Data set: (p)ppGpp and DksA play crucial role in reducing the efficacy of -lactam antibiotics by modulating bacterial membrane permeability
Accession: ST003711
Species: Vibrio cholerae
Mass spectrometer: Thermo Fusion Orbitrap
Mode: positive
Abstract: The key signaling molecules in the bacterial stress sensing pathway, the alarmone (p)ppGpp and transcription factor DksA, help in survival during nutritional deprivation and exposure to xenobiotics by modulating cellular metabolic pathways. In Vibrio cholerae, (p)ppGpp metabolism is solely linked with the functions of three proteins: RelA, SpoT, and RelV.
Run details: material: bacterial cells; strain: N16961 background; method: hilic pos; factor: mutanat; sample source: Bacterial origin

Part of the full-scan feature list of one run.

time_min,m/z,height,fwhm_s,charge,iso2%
6.80,473.2648,4.7e3,23,-,-
6.83,71.0857,1.1e4,94,-,-
6.83,198.8760,1.1e4,34,-,-
6.83,420.6730,1.0e4,28,-,-
6.83,127.1231,9.7e3,50,-,-
6.83,308.7845,8.8e3,27,-,-
6.83,324.7584,7.4e3,28,-,-
6.83,226.8208,7.0e3,28,-,-
6.83,263.2491,7.0e3,21,-,-
6.83,284.2949,6.9e3,46,-,-
6.83,309.2466,6.5e3,51,-,-
6.83,404.6991,6.5e3,19,-,-
6.83,336.6907,6.2e3,18,-,-
6.83,256.2635,6.0e3,35,-,-
6.83,116.0166,6.0e3,28,-,-
6.83,180.1594,5.5e3,34,-,-
6.83,544.6557,5.2e3,25,-,-
6.83,289.2374,5.2e3,43,-,-
6.83,84.0809,5.1e3,41,-,-
6.83,398.6911,4.9e3,14,-,-
6.86,163.1329,3.6e4,74,-,-
6.86,275.0462,2.5e4,9,-,-
6.86,233.1496,2.1e4,7,-,-
6.86,149.0234,2.0e4,96,-,-
6.86,215.1754,1.9e4,7,-,-
6.86,362.7144,1.3e4,30,-,-
6.86,391.2844,1.2e4,101,-,-
6.86,313.0022,1.1e4,11,-,-
6.86,189.0692,1.1e4,7,-,-
6.86,272.8080,1.0e4,30,-,-
6.86,320.2878,8.9e3,50,-,-
6.86,136.1050,8.2e3,25,-,-
6.86,215.1254,7.3e3,48,-,-
6.86,192.0689,7.3e3,7,-,-
6.86,259.0724,6.9e3,7,-,-
6.86,306.3003,6.9e3,48,-,-
6.86,257.2476,6.4e3,39,-,-
6.86,244.7869,6.3e3,19,-,-
6.86,320.7167,6.3e3,20,-,-
6.86,89.0598,6.1e3,46,-,-
6.86,218.8600,5.8e3,21,-,-
6.86,213.2074,4.9e3,27,-,-
6.89,279.0934,4.6e4,291,1,-
6.89,322.2952,2.9e4,284,1,-
6.89,235.1540,2.4e4,282,-,-
6.89,273.2424,2.3e4,277,-,-
6.89,371.3157,1.8e4,282,-,-
6.89,344.7431,1.4e4,27,-,-
6.89,360.7169,1.3e4,28,-,-
6.89,445.1201,1.2e4,67,-,-
6.89,199.1693,1.0e4,58,-,-
6.89,292.7925,8.9e3,16,-,-
6.89,199.2057,8.5e3,55,-,-
6.89,260.7609,7.2e3,21,-,-
6.89,246.7841,6.9e3,19,-,-
6.89,520.6293,6.8e3,27,-,-
6.89,348.7382,6.6e3,21,-,-
6.89,537.1657,5.7e3,37,-,-
6.89,236.8317,5.2e3,21,-,-
6.89,294.7899,5.2e3,18,-,-
6.89,188.8254,5.1e3,12,-,-
6.89,487.2186,4.9e3,9,-,-
6.89,556.6058,4.9e3,27,-,-
6.89,306.2428,4.7e3,18,-,-
6.89,286.2377,4.4e3,9,-,-
6.92,667.2294,5.6e4,7,-,-
6.92,689.2112,2.8e4,7,-,-
6.92,148.6567,2.6e4,34,-,-
6.92,217.1547,1.9e4,9,-,-
6.92,129.1023,1.8e4,11,-,-
6.92,141.1639,1.3e4,74,-,-
6.92,191.1026,1.2e4,11,-,-
6.92,297.2173,1.2e4,18,-,-
6.92,96.9219,9.9e3,25,-,-
6.92,146.1652,8.5e3,34,-,-
6.92,328.7691,8.3e3,23,-,-
6.92,330.7664,8.1e3,25,-,-
6.92,79.0214,8.1e3,51,-,-
6.92,151.0965,8.1e3,35,-,-
6.92,292.2201,7.7e3,335,-,-
6.92,195.1228,6.3e3,35,-,-
6.92,327.0082,6.3e3,37,-,-
6.92,159.1129,6.1e3,20,-,-
6.92,300.7534,5.5e3,21,-,-
6.92,142.0863,5.3e3,7,-,-
6.92,111.1169,4.7e3,18,-,-
6.92,130.0863,4.6e3,21,-,-
6.92,221.1536,4.5e3,25,-,-
6.95,117.0911,6.3e4,223,-,-
6.95,103.0755,5.2e4,200,-,-
6.95,89.1075,4.5e4,18,-,-
6.95,336.3109,3.4e4,285,-,-
6.95,464.1431,2.4e4,64,1,-
6.95,85.1013,1.8e4,112,-,-
6.95,144.9275,1.6e4,21,-,-
6.95,247.2268,1.3e4,53,-,-
6.95,384.6964,1.2e4,18,-,-
6.95,128.0707,1.0e4,34,-,-
6.95,139.1482,9.5e3,128,-,-
6.95,283.2246,9.0e3,193,-,-
6.95,436.6469,8.3e3,27,-,-
6.95,217.1071,8.0e3,53,-,-
6.95,368.7223,7.7e3,14,-,-
6.95,334.3034,7.5e3,46,-,-
6.95,205.0859,7.0e3,51,-,-
6.95,186.8283,6.3e3,25,-,-
6.95,149.1584,6.0e3,27,-,-
6.95,282.8397,5.3e3,14,-,-
6.95,102.0551,5.3e3,7,-,-
6.95,228.8180,5.1e3,21,-,-
6.95,366.7250,4.9e3,23,-,-
6.98,419.3157,5.1e4,99,1,-
6.98,296.3061,3.8e4,39,-,-
6.98,308.7665,2.0e4,18,-,-
6.98,290.8004,1.6e4,12,-,-
6.98,234.8339,1.6e4,25,-,-
6.98,259.2268,1.1e4,53,-,-
6.98,262.7581,9.3e3,21,-,-
6.98,274.8265,7.8e3,20,-,-
6.98,251.2047,7.3e3,41,-,-
6.98,252.1806,6.5e3,44,-,-
6.98,410.7203,6.2e3,12,-,-
6.98,570.6795,5.6e3,18,-,-
6.98,386.6939,5.5e3,16,-,-
6.98,546.6532,4.9e3,25,-,-
6.98,484.6531,4.6e3,16,-,-
7.01,463.1458,3.5e4,69,-,-
7.01,324.7404,3.0e4,7,-,-
7.01,326.7380,2.2e4,9,-,-
7.01,242.7948,2.0e4,12,-,-
7.01,400.6704,1.7e4,5,-,-
7.01,424.6968,1.6e4,7,-,-
7.01,304.2483,1.4e4,115,-,-
7.01,398.6731,1.2e4,18,-,-
7.01,380.7069,1.2e4,7,-,-
7.01,372.7463,1.1e4,11,-,-
7.01,382.7047,1.0e4,9,-,-
7.01,292.7979,8.7e3,7,-,-
7.01,434.7466,7.8e3,9,-,-
7.04,476.7441,6.2e4,9,-,-
7.04,250.8078,6.1e4,11,-,-
7.04,306.7743,5.7e4,11,-,-
7.04,638.7008,4.8e4,9,-,-
7.04,388.7201,4.4e4,9,-,-
7.04,350.7641,3.7e4,11,-,-
7.04,612.6767,3.5e4,11,-,-
7.04,450.7203,3.4e4,9,-,-
7.04,676.6568,3.4e4,9,-,-
7.04,576.7005,3.1e4,9,-,-
7.04,550.6766,3.1e4,11,-,-
7.04,390.7177,2.9e4,9,-,-
7.04,308.7720,2.8e4,11,-,-
7.04,640.6990,2.7e4,9,-,-
7.04,650.6326,2.6e4,7,-,-
7.04,652.6309,2.6e4,7,-,-
7.04,552.6746,2.5e4,14,-,-
7.04,252.8055,2.5e4,11,-,-
7.04,452.7181,2.1e4,11,-,-
7.04,168.8622,2.1e4,11,-,-
7.04,514.7002,2.0e4,9,-,-
7.04,614.6752,2.0e4,9,-,-
7.04,352.7617,2.0e4,11,-,-
7.04,294.9294,1.9e4,14,-,-
7.04,416.7418,1.9e4,9,-,-
7.04,169.0374,1.4e4,12,-,-
7.04,538.7447,1.4e4,9,-,-
7.04,586.6535,1.4e4,5,-,-
7.04,596.7030,9.0e3,16,-,-
7.07,316.7857,5.8e4,9,-,-
7.07,231.0993,5.5e4,12,-,-
7.07,414.7438,4.0e4,9,-,-
7.07,234.8399,3.3e4,9,-,-
7.07,378.7860,3.1e4,9,-,-
7.07,370.7538,2.9e4,9,2,-
7.07,478.7422,2.9e4,9,-,-
7.07,278.8297,2.1e4,11,-,-
7.07,536.7656,1.9e4,7,-,-
7.07,338.8319,1.8e4,9,-,-
7.07,512.7211,1.7e4,7,-,-
7.07,812.5894,1.7e4,7,-,-
7.07,438.7883,1.5e4,9,-,-
7.07,404.7512,1.4e4,7,-,-
7.07,357.2403,1.2e4,12,-,-
7.07,576.7191,1.0e4,7,-,-
7.07,548.6975,9.9e3,7,-,-
7.07,343.2246,9.3e3,9,-,-
7.07,486.6969,8.0e3,9,-,-
7.07,714.6313,7.0e3,9,-,-
7.10,670.7188,6.7e4,7,-,-
7.10,532.8069,6.6e4,7,-,-
7.10,474.7650,6.5e4,7,-,-
7.10,310.8473,6.3e4,7,-,-
7.10,418.8536,6.0e4,5,-,-
7.10,474.7835,5.9e4,7,-,-
7.10,632.7818,5.9e4,7,-,-
7.10,532.8251,5.8e4,7,-,-
7.10,348.7849,5.6e4,9,-,-
7.10,266.8392,5.4e4,7,-,-
7.10,488.8358,5.1e4,7,-,-
7.10,271.1306,5.0e4,12,-,-
7.10,140.9365,5.0e4,7,-,-
7.10,124.9227,4.9e4,7,-,-
7.10,180.8716,4.9e4,9,-,-
7.10,516.8304,4.8e4,5,-,-
7.10,456.7908,4.8e4,7,-,-
7.10,388.8606,4.8e4,7,-,-
7.10,376.8067,4.5e4,7,-,-
7.10,608.7186,4.4e4,7,-,-
7.10,672.6981,4.3e4,7,-,-
7.10,770.6749,4.3e4,7,-,-
7.10,376.8256,4.2e4,7,-,-
7.10,304.8629,4.2e4,7,-,-
7.10,634.7423,4.1e4,7,-,-
7.10,446.7618,3.9e4,7,-,-
7.10,572.7418,3.9e4,7,-,-
7.10,534.7861,3.9e4,7,-,-
7.10,634.7611,3.8e4,7,-,-
7.10,432.8512,3.7e4,7,-,-
7.10,414.7624,3.7e4,9,-,-
7.10,350.7826,3.5e4,7,-,-
7.10,194.9047,3.4e4,7,-,-
7.10,406.8268,3.3e4,7,-,-
7.10,674.6775,3.2e4,7,-,-
7.10,336.8716,3.1e4,7,-,-
7.10,294.8799,3.1e4,7,-,-
7.10,114.8939,3.0e4,14,-,-
7.10,510.7416,3.0e4,7,-,-
7.10,534.8045,2.9e4,7,-,-
7.10,278.8661,2.8e4,7,-,-
7.10,636.7219,2.7e4,7,-,-
7.10,434.8299,2.5e4,7,-,-
7.10,476.7628,2.5e4,7,-,-
7.10,610.6970,2.3e4,7,-,-
7.10,483.0759,2.3e4,12,1,-
7.10,322.8748,2.3e4,7,-,-
7.10,448.7596,2.2e4,7,-,-
7.10,268.8367,2.2e4,7,-,-
7.10,636.7402,2.2e4,7,-,-
7.10,448.7412,2.1e4,9,-,-
7.10,210.8727,2.0e4,7,-,-
7.10,574.7213,1.9e4,7,-,-
7.10,810.6096,1.7e4,7,-,-
7.10,648.6533,1.6e4,9,-,-
7.10,450.7390,1.5e4,7,-,-
7.10,408.8060,1.2e4,7,-,-
7.10,116.8910,1.1e4,12,-,-
7.10,317.1150,1.1e4,12,-,-
7.10,392.9064,1.0e4,7,-,-
7.10,316.8032,9.4e3,7,-,-
7.13,276.8505,5.2e4,7,-,-
7.13,138.9195,3.0e4,9,-,-
7.13,514.8722,2.3e4,7,-,-
7.13,610.8513,2.2e4,9,-,-
7.13,414.2153,2.2e4,12,-,-
7.13,289.1411,2.1e4,12,-,-
7.13,329.1725,1.5e4,11,-,-
7.13,79.9898,1.5e4,11,-,-
7.13,457.2713,6.5e3,12,-,-
7.16,512.8743,6.4e4,9,-,-
7.16,416.8954,6.3e4,7,-,-
7.16,552.8094,3.6e4,5,-,-
7.16,470.8639,2.7e4,5,-,-
7.19,422.8848,6.0e4,5,-,-
7.19,89.1074,5.1e4,5,-,-
7.22,586.8908,6.4e4,7,-,-
7.22,532.9613,4.5e4,7,-,-
7.22,142.9481,4.0e4,10,-,-
7.22,564.9092,2.9e4,7,-,-
7.24,492.9076,6.5e4,5,-,-
7.24,80.9480,6.4e4,12,-,-
7.24,520.9195,6.4e4,7,-,-
7.24,164.9300,5.8e4,10,-,-
7.24,202.9434,5.6e4,9,-,-
7.24,574.9104,5.4e4,7,-,-
7.24,624.9304,5.2e4,7,-,-
7.24,215.1254,5.0e4,30,-,-
7.24,438.9164,4.9e4,10,-,-
7.24,722.9423,4.9e4,7,-,-
7.24,630.9173,4.8e4,17,-,-
7.24,542.9274,4.3e4,7,-,-
7.24,492.9426,4.2e4,17,-,-
7.24,246.9330,3.8e4,14,-,-
7.27,596.9272,6.3e4,17,-,-
7.27,727.4381,5.3e4,9,2,-
7.27,742.9672,5.3e4,16,-,-
7.27,768.4393,5.2e4,14,-,-
7.27,625.9448,4.8e4,14,-,-
7.27,502.9401,4.7e4,16,-,-
7.27,686.4360,4.4e4,9,-,-
7.27,801.9316,4.2e4,16,-,-
7.27,809.4412,4.0e4,14,-,-
7.27,924.9388,3.7e4,16,-,-
7.27,712.9206,3.5e4,16,-,-
7.27,162.9509,2.5e4,9,-,-
7.27,82.9450,2.3e4,23,-,-
7.30,567.9486,4.7e4,14,-,-
7.30,328.9361,2.4e4,17,-,-
7.33,830.9520,6.2e4,14,-,-
7.33,931.9442,5.6e4,10,-,-
7.33,871.9543,5.4e4,12,-,-
7.33,920.4652,5.1e4,9,-,-
7.33,696.4688,4.5e4,14,-,-
7.33,778.4723,4.4e4,12,-,-
7.33,794.9237,4.4e4,16,-,-
7.33,860.4750,4.3e4,10,-,-
7.33,868.9602,4.2e4,16,-,-
7.33,982.9798,4.2e4,10,-,-
7.33,328.9542,3.9e4,17,-,-
7.33,790.4526,3.7e4,10,-,-
7.33,731.9558,3.6e4,12,-,-
7.33,187.0197,3.1e4,17,-,-
7.33,532.4628,3.1e4,12,-,-
7.33,961.4673,3.1e4,9,-,-
7.36,809.9424,6.2e4,16,-,-
7.36,807.4929,5.7e4,10,-,-
7.36,637.9709,5.7e4,14,-,-
7.36,879.4635,5.2e4,12,2,-
7.36,801.9771,4.9e4,9,-,-
7.36,486.9767,4.5e4,10,-,-
7.36,795.5123,4.3e4,9,-,-
7.36,941.9765,4.2e4,10,-,-
7.36,105.0055,4.1e4,16,-,-
7.36,568.9796,4.1e4,12,-,-
7.36,410.9570,3.8e4,17,-,-
7.36,953.9573,3.7e4,10,-,-
7.36,270.9775,3.7e4,19,-,-
7.36,819.4735,3.7e4,10,-,-
7.36,351.0838,3.6e4,10,-,-
7.36,502.9711,3.5e4,17,-,-
7.36,187.6769,3.4e4,17,-,-
7.36,186.3177,3.4e4,17,-,-
7.36,352.7558,3.3e4,9,-,-
7.36,990.4882,3.2e4,9,-,-
7.36,614.4661,3.2e4,12,-,-
7.36,598.9904,3.0e4,17,-,-
7.36,553.9742,2.7e4,10,-,-
7.36,787.9615,2.6e4,14,-,-
7.39,877.0142,6.6e4,9,-,-
7.39,929.9960,6.0e4,10,-,-
7.39,713.5093,5.7e4,9,-,-
7.39,949.4864,5.6e4,9,-,-
7.39,754.5109,5.0e4,9,-,-
7.39,836.5145,4.5e4,7,-,-
7.39,970.9974,4.4e4,10,-,-
7.39,268.7411,4.4e4,16,-,-
7.39,737.4703,4.3e4,10,-,-
7.39,492.9601,4.3e4,14,-,-
7.39,404.9731,3.7e4,16,-,-
7.39,104.9791,3.3e4,17,-,-
7.39,966.5270,3.3e4,7,-,-
7.39,573.4642,3.0e4,10,-,-
7.39,322.9703,2.9e4,14,-,-
7.39,186.8461,2.5e4,9,-,-
7.42,556.0097,5.8e4,9,-,-
7.42,918.0156,5.6e4,9,-,-
7.42,268.9425,5.2e4,16,-,-
7.42,631.5065,4.6e4,9,-,-
7.42,527.9780,4.4e4,12,-,-
7.42,978.5080,4.3e4,7,-,-
7.42,269.0405,4.2e4,16,-,-
7.42,574.9632,3.3e4,9,-,-
7.42,186.9633,3.2e4,17,-,-
7.42,268.9514,3.1e4,12,-,-
7.42,625.9885,2.6e4,7,-,-
7.45,458.9703,6.5e4,17,-,-
7.45,467.1022,6.0e4,21,-,-
7.45,940.9972,5.5e4,5,-,-
7.45,535.4772,5.2e4,7,-,-
7.45,617.4798,4.8e4,7,-,-
7.45,516.9666,4.6e4,9,-,-
7.45,555.0000,3.1e4,16,-,-
7.45,434.9842,2.3e4,16,-,-
7.48,382.9494,6.6e4,5,-,-
7.48,204.9674,5.6e4,9,-,-
7.48,228.9921,4.0e4,17,-,-
7.48,705.9575,3.2e4,17,-,-
7.51,348.9261,5.8e4,5,-,-
7.51,332.8948,5.7e4,7,-,-
7.51,142.9481,4.2e4,11,-,-
7.51,414.8979,4.1e4,5,-,-
7.51,146.9256,4.0e4,12,-,-
7.51,308.9077,2.3e4,5,-,-
7.51,284.8892,2.1e4,14,-,-
7.51,273.1672,1.9e4,19,-,-
7.53,290.8843,6.3e4,7,-,-
7.53,334.8741,4.4e4,7,-,-
7.53,356.8560,2.5e4,7,-,-
7.53,418.8564,2.1e4,7,-,-
7.53,153.0635,2.1e4,11,-,-
7.53,284.8633,1.7e4,7,-,-
7.53,220.9414,1.4e4,9,-,-
7.53,228.9017,1.3e4,7,-,-
7.53,454.8331,1.2e4,9,-,-
7.53,312.8921,1.1e4,11,-,-
7.53,390.8535,1.0e4,11,-,-
7.53,396.8746,1.0e4,7,-,-
7.53,252.8899,7.2e3,9,-,-
7.56,78.9558,6.7e4,19,-,-
7.56,184.9200,6.3e4,11,-,-
7.56,308.8504,4.0e4,11,-,-
